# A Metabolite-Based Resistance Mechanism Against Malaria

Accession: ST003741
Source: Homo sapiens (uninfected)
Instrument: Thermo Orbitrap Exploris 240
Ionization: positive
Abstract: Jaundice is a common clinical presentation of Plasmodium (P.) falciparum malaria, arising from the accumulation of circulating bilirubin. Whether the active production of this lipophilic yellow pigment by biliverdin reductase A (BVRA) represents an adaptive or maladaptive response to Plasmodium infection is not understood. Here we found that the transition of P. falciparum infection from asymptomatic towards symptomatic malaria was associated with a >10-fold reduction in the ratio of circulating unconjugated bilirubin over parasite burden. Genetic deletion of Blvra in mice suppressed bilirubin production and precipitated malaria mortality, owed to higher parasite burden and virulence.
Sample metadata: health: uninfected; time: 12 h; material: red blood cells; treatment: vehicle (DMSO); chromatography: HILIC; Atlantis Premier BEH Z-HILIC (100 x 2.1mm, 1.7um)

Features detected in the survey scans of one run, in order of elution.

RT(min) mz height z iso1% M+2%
6.00 237.169 7.5e4 - - -
6.01 150.058 5.3e5 - - -
6.03 508.002 1.8e5 - - -
6.03 158.040 1.0e5 - - -
6.03 733.254 8.9e4 - - -
6.03 794.440 6.9e4 - - -
6.03 229.147 6.3e4 - - -
6.04 257.147 4.6e5 1 15 -
6.04 157.045 9.4e4 - - -
6.04 229.161 6.7e4 - - -
6.06 346.233 4.4e5 1 18 -
6.06 273.121 3.5e5 - - -
6.07 119.083 5.1e5 1 8 -
6.07 296.083 8.9e4 - - -
6.09 358.233 3.6e5 1 28 -
6.10 305.207 3.3e5 1 15 -
6.10 184.090 1.3e5 - - -
6.12 118.091 2.2e5 - - -
6.15 118.089 5.6e5 - - -
6.15 188.120 1.2e5 - - -
6.17 218.138 6.6e4 - - -
6.17 190.107 6.5e4 - - -
6.18 193.020 3.3e5 - - -
6.20 383.138 5.1e5 1 16 -
6.20 194.117 3.7e5 - - -
6.20 162.076 9.0e4 - - -
6.20 226.084 6.8e4 - - -
6.20 224.128 6.4e4 - - -
6.21 190.143 5.0e5 1 9 -
6.21 166.086 1.4e5 - - -
6.21 203.223 1.2e5 - - -
6.23 170.117 3.8e5 1 12 -
6.23 97.076 1.1e5 - - -
6.23 155.069 8.0e4 - - -
6.23 158.068 7.8e4 - - -
6.24 176.122 1.5e5 - - -
6.24 241.164 7.6e4 - - -
6.24 254.175 7.3e4 - - -
6.26 133.032 3.9e5 1 7 -
6.26 60.055 3.5e5 1 10 -
